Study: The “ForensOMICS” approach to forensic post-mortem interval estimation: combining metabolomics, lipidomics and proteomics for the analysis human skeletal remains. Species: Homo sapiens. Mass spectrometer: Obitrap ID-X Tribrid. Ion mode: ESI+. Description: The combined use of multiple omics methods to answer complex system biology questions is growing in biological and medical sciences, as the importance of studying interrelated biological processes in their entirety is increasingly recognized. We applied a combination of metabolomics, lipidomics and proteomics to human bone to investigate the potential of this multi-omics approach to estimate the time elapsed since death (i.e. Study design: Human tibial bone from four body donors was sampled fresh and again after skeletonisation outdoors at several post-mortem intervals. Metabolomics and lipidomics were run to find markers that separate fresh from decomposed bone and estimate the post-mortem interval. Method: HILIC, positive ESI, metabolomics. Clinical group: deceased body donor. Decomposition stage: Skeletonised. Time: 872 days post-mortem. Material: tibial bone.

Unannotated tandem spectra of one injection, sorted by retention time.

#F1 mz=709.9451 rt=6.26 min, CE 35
Product m/z, Rel. Int. (%)
89.0599, 100
133.0863, 77
177.1125, 29
87.0442, 24
496.2717, 15
221.1387, 14
664.4603, 10
99.9341, 10
199.1263, 9
238.8506, 9
175.0965, 9
534.2328, 9

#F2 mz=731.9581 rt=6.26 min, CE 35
Product m/z, Rel. Int. (%)
89.0599, 100
133.0863, 58
87.0442, 30
177.1125, 23
199.1248, 13
117.0911, 9
221.1386, 8
597.8688, 8
499.9810, 8
262.9116, 7
203.1721, 6
248.7977, 6
207.9463, 6

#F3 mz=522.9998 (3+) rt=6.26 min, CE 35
Product m/z, Rel. Int. (%)
173.4621, 100
133.0853, 79
177.1113, 48
221.1379, 26
173.4530, 24
379.1837, 14
740.4562, 14
1042.0627, 13
1165.8475, 13
899.4258, 13
1453.0170, 13
1165.6873, 13
361.4708, 12
752.4997, 11
401.5194, 11
501.9590, 11
720.5025, 11
283.1731, 11
170.2734, 11
159.1809, 10
209.3961, 9
224.7375, 9
135.3506, 9

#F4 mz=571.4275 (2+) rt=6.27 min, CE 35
Product m/z, Rel. Int. (%)
173.4627, 100
133.0853, 92
177.1115, 41
221.1374, 21
134.0886, 20
428.7619, 19
243.6522, 19
398.8923, 16
1122.1171, 16
650.2470, 16
470.8903, 16
508.3709, 15
349.2619, 14
321.6354, 14
117.0904, 13
145.8542, 13
243.1510, 13
236.3524, 12
249.9646, 12
161.8748, 11
130.8417, 11
150.0442, 10

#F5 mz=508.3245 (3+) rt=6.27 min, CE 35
Product m/z, Rel. Int. (%)
133.0852, 100
491.4296, 58
177.1114, 49
221.1374, 29
147.3604, 26
173.4611, 22
147.3502, 21
147.3693, 19
265.1643, 17
1167.7419, 17
847.4286, 16
382.9355, 16
147.3780, 16
1449.5242, 16
576.6042, 15
591.3578, 14
1061.4915, 13
331.9119, 13
147.3419, 13
175.1773, 12
155.2908, 11
171.8354, 11

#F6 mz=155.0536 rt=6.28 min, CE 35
Product m/z, Rel. Int. (%)
155.0530, 100
95.0599, 93
111.9583, 48
56.8952, 40
137.0701, 38
75.0959, 36
73.0757, 36
72.9310, 32

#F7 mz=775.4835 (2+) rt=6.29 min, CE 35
Product m/z, Rel. Int. (%)
173.4616, 100
133.0853, 52
177.1113, 28
221.1378, 11
1329.5552, 10
1246.5800, 10
200.0628, 10
518.1329, 10
399.1970, 10
1149.1143, 9
568.1718, 9
611.8198, 9
223.9987, 9
178.6143, 8
154.9291, 8
264.4651, 8
163.5504, 8
148.7793, 7
151.9767, 7
144.6495, 7
143.8827, 6

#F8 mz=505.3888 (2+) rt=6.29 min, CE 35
Product m/z, Rel. Int. (%)
173.4598, 100
133.0852, 63
221.1376, 27
362.2208, 21
503.3022, 18
177.1111, 18
913.4166, 13
322.2717, 13
786.6415, 12
285.8621, 12
580.9791, 12
305.1224, 12
177.9332, 11
176.9151, 11
222.3357, 11
490.1570, 10
198.8076, 10
244.7114, 10
117.0905, 10
247.1642, 10
137.1072, 10
247.3003, 10
125.2230, 9
123.1267, 9
180.0373, 9
187.4314, 8
139.9877, 8
143.5378, 8

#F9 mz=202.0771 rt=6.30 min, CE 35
Product m/z, Rel. Int. (%)
202.0770, 100
53.0052, 4
73.9922, 3
91.9219, 3

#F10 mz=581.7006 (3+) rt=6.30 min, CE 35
Product m/z, Rel. Int. (%)
177.1115, 100
173.4623, 83
282.2791, 64
489.6805, 41
243.1498, 39
661.2516, 37
283.1744, 36
229.6507, 35
265.1632, 34
327.9501, 33
472.3588, 33
198.3863, 32
230.0203, 30
500.9785, 30
616.0268, 30
176.7354, 29
184.1539, 28

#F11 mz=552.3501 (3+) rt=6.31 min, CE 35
Product m/z, Rel. Int. (%)
535.4553, 100
177.1112, 74
173.4587, 39
221.1373, 36
147.3631, 36
199.1243, 35
243.1497, 34
147.3541, 32
147.3722, 32
283.1750, 31
147.3371, 29
147.3454, 24
1517.8060, 24
497.0418, 23
276.2795, 22
627.8862, 22
916.5905, 21
520.4871, 21
1100.3212, 21
668.3352, 21
990.0160, 21
297.6988, 20
394.7849, 20
447.5049, 20
943.1217, 20
235.8314, 20
177.5871, 18
147.3286, 17

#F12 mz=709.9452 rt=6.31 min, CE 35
Product m/z, Rel. Int. (%)
89.0599, 100
133.0862, 49
87.0442, 24
177.1127, 22
221.1376, 14
552.3329, 13
664.4576, 10
339.7792, 9
601.0242, 9
270.8171, 8
406.3914, 8
303.9362, 8
179.1891, 8
331.9623, 7
139.9321, 7
141.9247, 7
344.6850, 7
190.9233, 7

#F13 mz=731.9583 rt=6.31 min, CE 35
Product m/z, Rel. Int. (%)
89.0598, 100
133.0862, 66
177.1124, 22
87.0442, 21
89.0565, 15
452.3016, 8
102.9569, 8
484.5672, 8
270.0676, 7
118.1349, 7
113.8747, 7
716.9955, 7
91.0782, 7

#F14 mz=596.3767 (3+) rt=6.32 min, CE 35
Product m/z, Rel. Int. (%)
177.1112, 100
579.4797, 83
221.1373, 71
147.3548, 50
147.3636, 47
147.3721, 38
147.3467, 37
1524.0752, 35
199.1240, 33
173.4575, 33
1210.3595, 31
147.3390, 31
550.1362, 31
1524.3080, 30
147.3808, 30
240.1357, 30
240.7492, 28
396.6454, 28
656.1783, 28
656.6476, 28
343.3149, 27
169.7012, 26
265.1633, 26
208.4286, 25
220.3853, 25
201.4588, 23
158.1692, 22

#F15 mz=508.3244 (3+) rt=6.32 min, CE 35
Product m/z, Rel. Int. (%)
133.0852, 100
173.4567, 78
177.1113, 36
491.4283, 34
173.4659, 33
221.1373, 31
199.1241, 18
679.4081, 15
212.2644, 14
394.6488, 14
701.1732, 13
929.8893, 12
408.3661, 12
218.9795, 12
473.2368, 12
267.4218, 12
155.0988, 12
192.6444, 11
205.2604, 11
253.9188, 11
216.9346, 10
223.4356, 10
178.5934, 10
218.9943, 9
144.6678, 9

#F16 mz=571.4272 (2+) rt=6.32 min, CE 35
Product m/z, Rel. Int. (%)
173.4589, 100
133.0852, 69
221.1375, 30
177.1112, 28
563.4131, 20
134.0884, 17
243.1503, 16
479.2873, 12
199.1247, 11
569.6321, 11
348.9257, 11
552.1305, 11
401.3084, 11
361.6642, 10
179.3996, 10
124.8860, 9
144.9437, 8
117.0906, 8
143.1229, 8
112.7261, 8
139.8121, 8
116.4282, 8
117.6651, 8
123.8182, 8
134.1053, 7
135.3835, 7

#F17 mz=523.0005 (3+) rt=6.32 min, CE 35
Product m/z, Rel. Int. (%)
133.0852, 100
177.1112, 49
173.4617, 30
221.1376, 26
909.5609, 16
1511.6653, 16
679.2164, 15
652.4116, 14
875.9608, 14
854.2696, 13
670.9509, 13
784.4921, 13
429.2698, 12
570.0211, 12
290.3541, 12
199.1244, 12
264.0248, 12
318.2162, 12
193.6024, 11
173.4542, 11
187.5688, 11
149.3544, 11
152.3078, 10

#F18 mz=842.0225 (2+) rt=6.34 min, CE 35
Product m/z, Rel. Int. (%)
173.4601, 100
177.1117, 20
842.0286, 11
200.6443, 11
237.2415, 10
225.2138, 9
309.3990, 9
846.2297, 9
203.2089, 9
204.4105, 8
167.5009, 8
210.1430, 8
221.1376, 8
169.5469, 7
198.0534, 7
156.6511, 7

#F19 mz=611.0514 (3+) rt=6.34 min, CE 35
Product m/z, Rel. Int. (%)
177.1115, 100
147.3593, 94
173.4612, 81
221.1376, 71
147.3513, 62
930.8431, 49
147.3422, 47
147.3683, 47
1028.5753, 46
1099.1647, 46
147.3787, 45
455.1394, 44
904.0182, 43
566.5712, 43
535.0533, 43
930.9565, 38
287.9195, 38
458.8134, 37
285.4512, 37
395.0934, 37
341.5117, 36
184.3255, 35
147.3854, 35
191.4997, 35
332.2589, 33
186.9285, 33
253.2422, 33
303.2944, 32

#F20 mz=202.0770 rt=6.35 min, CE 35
Product m/z, Rel. Int. (%)
202.0769, 100
189.8006, 3
174.0914, 3
113.0869, 3

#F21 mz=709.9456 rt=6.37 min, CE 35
Product m/z, Rel. Int. (%)
89.0598, 100
133.0862, 51
177.1127, 24
87.0442, 22
221.1389, 14
664.4566, 12
496.2687, 9
608.3939, 8
117.0915, 8
494.8706, 7
408.4982, 6
124.8379, 6
105.0531, 6
87.0414, 5

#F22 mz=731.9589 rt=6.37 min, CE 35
Product m/z, Rel. Int. (%)
89.0598, 100
133.0863, 73
87.0442, 37
177.1128, 30
131.0707, 12
245.0126, 11
651.4504, 11
562.9114, 10
358.1404, 10
104.8466, 9
287.7431, 9
125.8525, 9
653.6064, 8
87.0883, 8
120.8462, 8

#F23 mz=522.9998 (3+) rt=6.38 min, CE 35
Product m/z, Rel. Int. (%)
133.0853, 100
173.4642, 69
177.1113, 49
221.1377, 39
173.4548, 38
283.1744, 15
976.4416, 14
500.7593, 13
192.4631, 12
199.1241, 12
181.4297, 11
173.7251, 10
134.0885, 10
135.1297, 9
146.0925, 9
139.4010, 9

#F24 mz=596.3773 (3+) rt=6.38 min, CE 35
Product m/z, Rel. Int. (%)
173.4613, 100
579.4818, 45
177.1115, 37
221.1378, 36
1104.7338, 14
265.1643, 13
424.3108, 12
1487.4828, 12
1734.7117, 12
199.1248, 11
302.8346, 11
205.0781, 10
280.7867, 9
184.4452, 8
145.3588, 8

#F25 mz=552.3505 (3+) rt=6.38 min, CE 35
Product m/z, Rel. Int. (%)
177.1115, 100
535.4552, 78
221.1372, 60
155.0981, 37
173.4592, 33
353.2165, 31
147.3607, 31
147.3522, 30
147.3444, 29
243.1502, 26
265.1633, 26
147.3699, 25
855.5080, 25
1144.0428, 23
578.2794, 20
535.8878, 20
913.2659, 20
1004.4683, 20
221.6398, 19
170.7329, 18
253.9471, 17
256.2819, 17
204.4569, 17
286.1331, 17
147.2797, 15
147.3776, 15
151.9594, 14
150.1665, 13

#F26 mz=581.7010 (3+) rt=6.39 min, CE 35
Product m/z, Rel. Int. (%)
177.1112, 100
173.4619, 92
221.1375, 43
537.5333, 41
1430.7480, 36
854.2437, 36
251.6639, 35
282.2781, 34
898.5729, 34
884.7459, 31
247.8509, 31
352.6248, 30
218.7959, 30
317.9637, 27
181.8058, 26
147.2143, 26
198.8293, 25
213.6719, 25
183.2129, 24

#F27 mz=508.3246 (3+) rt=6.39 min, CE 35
Product m/z, Rel. Int. (%)
133.0852, 100
173.4573, 88
177.1112, 58
199.1245, 32
491.4291, 30
221.1371, 24
173.4664, 18
283.1753, 14
612.4133, 13
438.7143, 13
355.7867, 12
226.3751, 12
353.2149, 11
157.3386, 11
319.9271, 10
243.3610, 10
142.3946, 10
139.5204, 9
161.8995, 9
150.1716, 9
130.1946, 8
164.0488, 8
160.7547, 8
159.3602, 8
129.3677, 7

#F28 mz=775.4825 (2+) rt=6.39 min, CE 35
Product m/z, Rel. Int. (%)
133.0852, 100
147.3594, 39
177.1113, 32
147.3674, 24
147.3497, 22
173.4641, 21
221.1369, 20
536.8757, 17
199.1245, 17
618.6366, 17
238.0871, 16
325.7404, 16
177.9108, 15
173.4568, 15
147.3411, 15
200.7404, 15
561.2264, 14
610.1282, 14
147.3774, 13
147.3866, 10

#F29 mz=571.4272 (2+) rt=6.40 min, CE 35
Product m/z, Rel. Int. (%)
173.4596, 100
133.0853, 56
177.1116, 34
1027.2893, 13
863.9360, 13
676.3284, 13
275.7204, 12
1013.8618, 12
586.2100, 12
469.4317, 11
321.2040, 11
536.8344, 11
221.1374, 11
161.4936, 11
459.8558, 11
444.2809, 10
454.2056, 10
294.7321, 10
159.0919, 9
168.5155, 9
178.1140, 9
120.0175, 7
118.5415, 7
107.2132, 7
115.8969, 7

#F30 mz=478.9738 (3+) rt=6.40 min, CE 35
Product m/z, Rel. Int. (%)
173.4629, 100
133.0852, 61
177.1115, 35
173.4538, 19
726.5703, 18
512.8261, 18
993.8069, 17
1041.0706, 16
199.1248, 16
404.1185, 15
283.1774, 15
193.1075, 14
200.0542, 14
288.6199, 14
480.9746, 14
203.7299, 13
161.3451, 12
146.9369, 11
129.4165, 9

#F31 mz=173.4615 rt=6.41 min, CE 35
Product m/z, Rel. Int. (%)
173.4648, 100
75.4695, 16
65.1314, 14
153.9059, 14
63.8540, 14
67.4697, 14
91.6577, 13
81.3644, 13
57.6157, 13
52.9234, 12

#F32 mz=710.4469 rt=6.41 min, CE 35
Product m/z, Rel. Int. (%)
89.0599, 100
133.0862, 40
87.0443, 26
177.1125, 24
268.9236, 11
411.0954, 11
103.0388, 9
102.0676, 9
145.1126, 8

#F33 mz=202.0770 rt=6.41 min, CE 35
Product m/z, Rel. Int. (%)
202.0768, 100
60.9574, 3
80.9397, 3
77.9045, 3
132.0713, 3

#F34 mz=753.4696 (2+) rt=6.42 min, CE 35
Product m/z, Rel. Int. (%)
173.4624, 100
133.0852, 80
177.1116, 53
221.1367, 17
1321.5325, 15
1194.2695, 15
175.0950, 13
274.8307, 12
238.9576, 12
188.6807, 12
202.5083, 12
210.6148, 11
141.6931, 11
167.8845, 11
131.0693, 10
149.3706, 9
138.1124, 9
128.5354, 9

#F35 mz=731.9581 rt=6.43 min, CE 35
Product m/z, Rel. Int. (%)
89.0599, 100
133.0863, 65
87.0443, 29
177.1127, 24
221.1387, 9
199.1254, 9
157.1503, 9
84.9486, 9
117.0915, 8
243.1505, 8
567.6384, 7
88.0668, 7
244.0242, 7

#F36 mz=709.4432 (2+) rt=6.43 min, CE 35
Product m/z, Rel. Int. (%)
133.0852, 100
177.1113, 57
664.4557, 38
147.3592, 33
221.1374, 28
552.3303, 23
496.2693, 22
147.3506, 22
608.3914, 21
147.3681, 20
173.4569, 17
1136.6836, 17
199.1241, 16
273.9217, 15
265.1639, 15
255.6148, 15
1393.4021, 14
1195.4487, 14
572.6531, 14
560.0840, 14
1094.2585, 14
173.4637, 14
226.3754, 13
641.8971, 13
134.0885, 13
131.0693, 13
392.9801, 13
294.9426, 12

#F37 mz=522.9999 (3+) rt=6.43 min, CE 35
Product m/z, Rel. Int. (%)
133.0852, 100
173.4645, 57
177.1114, 52
221.1375, 46
173.4550, 39
199.1248, 30
175.6119, 15
268.9236, 13
1020.4285, 12
188.7570, 12
315.2691, 12
316.5985, 11
175.5666, 9
262.6662, 9
188.2454, 9

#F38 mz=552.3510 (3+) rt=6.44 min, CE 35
Product m/z, Rel. Int. (%)
173.4561, 100
177.1114, 78
173.4655, 55
535.4553, 55
221.1374, 53
243.1509, 23
199.1243, 21
175.0958, 20
479.0335, 20
146.0932, 19
1172.4756, 19
1349.0850, 16
1020.6721, 16
283.1738, 16
548.8010, 16
322.6063, 16
964.9000, 16
569.4360, 15
1265.4285, 15
237.5898, 15
383.3756, 14
265.1643, 14
348.4707, 14
319.0747, 14
154.1127, 13
181.4934, 13
215.5556, 12
161.6183, 11

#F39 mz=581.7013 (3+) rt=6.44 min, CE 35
Product m/z, Rel. Int. (%)
221.1375, 100
177.1113, 99
173.4613, 76
147.3514, 67
147.3594, 60
282.2777, 57
537.5380, 57
199.1242, 54
147.3686, 49
281.2936, 47
1389.5249, 44
147.3420, 44
1640.1221, 42
305.3601, 40
265.1638, 40
1628.6494, 38
416.0189, 38
631.8600, 37
492.1323, 37
1083.4163, 35
595.1812, 35
232.2797, 35
329.3459, 34
147.3784, 33
321.1617, 33
185.4157, 29
151.7776, 27
149.7151, 26

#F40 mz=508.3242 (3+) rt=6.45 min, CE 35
Product m/z, Rel. Int. (%)
133.0852, 100
173.4566, 83
177.1114, 62
491.4297, 51
173.4658, 36
221.1372, 29
199.1252, 21
1499.4952, 16
243.1512, 16
373.7471, 15
1117.2128, 15
904.9184, 15
307.7154, 15
653.4151, 14
239.3144, 14
172.6526, 14
131.0694, 14
239.1479, 13
389.9555, 13
168.2636, 13
487.8915, 13
574.8281, 13
189.6997, 12
371.3553, 12
191.7869, 12
145.2792, 11
160.4633, 10
140.2936, 10

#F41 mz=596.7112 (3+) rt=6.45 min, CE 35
Product m/z, Rel. Int. (%)
173.4591, 100
221.1373, 20
177.1115, 17
1519.4302, 8
579.4785, 8
940.7714, 7
333.6378, 7
265.1648, 7
323.8158, 7
583.1154, 7
243.3322, 7
167.3757, 6
204.7105, 6
255.5927, 6
238.8278, 6
193.0742, 6
198.3994, 6
214.9874, 6
172.4707, 6
153.9787, 5
149.2675, 5
168.6650, 5

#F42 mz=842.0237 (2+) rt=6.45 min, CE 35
Product m/z, Rel. Int. (%)
173.4630, 100
173.4535, 25
661.4658, 11
966.0720, 11
690.7271, 10
235.7712, 9
531.2679, 9
838.0433, 9
418.7677, 9
641.2524, 9
219.8557, 9
408.4578, 9
157.6195, 8
140.9024, 8
263.9854, 8
164.9469, 8
172.1444, 8

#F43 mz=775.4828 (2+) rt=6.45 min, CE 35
Product m/z, Rel. Int. (%)
133.0852, 100
147.3524, 46
173.4609, 43
147.3618, 37
177.1116, 30
147.3440, 30
221.1379, 29
147.3709, 27
425.2811, 27
1184.0110, 25
381.3922, 25
491.9232, 25
759.1497, 23
218.5883, 22
201.3553, 22
394.8653, 21
268.1511, 19
131.0697, 19
353.4868, 19
240.1247, 18
147.3788, 18
147.3884, 18
192.0069, 17
148.6005, 16
147.3343, 15
148.5750, 15

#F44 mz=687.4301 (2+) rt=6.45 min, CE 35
Product m/z, Rel. Int. (%)
133.0853, 100
173.4642, 68
177.1115, 54
173.4543, 33
221.1376, 33
199.1249, 14
960.5969, 13
310.9570, 13
1155.6588, 13
633.1541, 12
620.8168, 12
178.1149, 12
259.7257, 11
229.6509, 11
327.1992, 11
175.0957, 11
749.8782, 11
431.4634, 11
364.7961, 11
943.1848, 11
400.2099, 11
207.6383, 10
428.5926, 10
373.1275, 10
185.5217, 9
228.1844, 9
178.9863, 9
163.0287, 9

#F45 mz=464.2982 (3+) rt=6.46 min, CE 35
Product m/z, Rel. Int. (%)
133.0853, 100
173.4601, 74
147.3616, 69
177.1113, 64
147.3534, 51
447.4026, 48
419.3724, 48
147.3708, 44
282.6145, 42
1383.0750, 39
830.5143, 39
221.1373, 39
147.3338, 36
147.3434, 35
147.3818, 35
239.3702, 34
548.5421, 34
221.8932, 34
474.1671, 34
178.1858, 33
207.3109, 33
244.7526, 32
168.6422, 32
141.2994, 31
254.0316, 31
177.9813, 28
170.8386, 28
145.7204, 28

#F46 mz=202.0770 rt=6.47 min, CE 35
Product m/z, Rel. Int. (%)
202.0768, 100
74.0234, 4
89.0171, 3
114.9990, 3
130.1222, 3

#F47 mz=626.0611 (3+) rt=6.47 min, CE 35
Product m/z, Rel. Int. (%)
221.1379, 100
173.4619, 97
177.1111, 77
1393.4805, 41
302.3316, 41
1276.5999, 40
590.9169, 39
539.3551, 38
618.5985, 38
243.1506, 34
199.1242, 34
197.5452, 31
149.6073, 28
173.4537, 28

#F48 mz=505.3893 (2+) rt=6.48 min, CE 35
Product m/z, Rel. Int. (%)
173.4637, 100
133.0853, 64
173.4543, 37
177.1115, 32
362.2208, 20
221.1377, 20
822.3267, 17
199.1242, 16
568.6404, 16
389.5386, 15
512.4809, 14
417.7975, 13
167.3355, 12
161.3264, 11
118.1811, 11
140.2479, 11
152.0604, 10
105.4344, 9
103.0973, 8
104.2161, 7

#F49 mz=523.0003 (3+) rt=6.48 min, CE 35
Product m/z, Rel. Int. (%)
173.4618, 100
133.0853, 93
177.1112, 41
221.1375, 34
199.1247, 20
265.1626, 19
1069.3434, 14
1238.8014, 14
696.4404, 13
1429.4574, 13
364.0779, 12
221.6393, 12
965.2751, 12
306.9275, 12
395.6534, 11
857.9106, 11
155.0338, 11
672.2109, 10
190.0892, 10
322.6935, 10
401.3083, 10
239.0688, 10
197.3026, 10
193.4934, 9
168.1066, 9
136.0516, 8

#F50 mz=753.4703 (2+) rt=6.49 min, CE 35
Product m/z, Rel. Int. (%)
173.4599, 100
133.0852, 58
177.1113, 15
221.1373, 12
901.1340, 8
635.2618, 7
210.7909, 7
277.0896, 7
175.7401, 7
131.0699, 6
160.0222, 6
151.7989, 5
134.0303, 5

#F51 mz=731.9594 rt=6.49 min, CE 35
Product m/z, Rel. Int. (%)
89.0599, 100
133.0862, 68
177.1128, 36
87.0442, 22
221.1395, 18
199.1259, 10
131.0705, 8
370.0001, 7
500.2143, 7
225.1239, 7
719.1465, 6
175.0966, 6
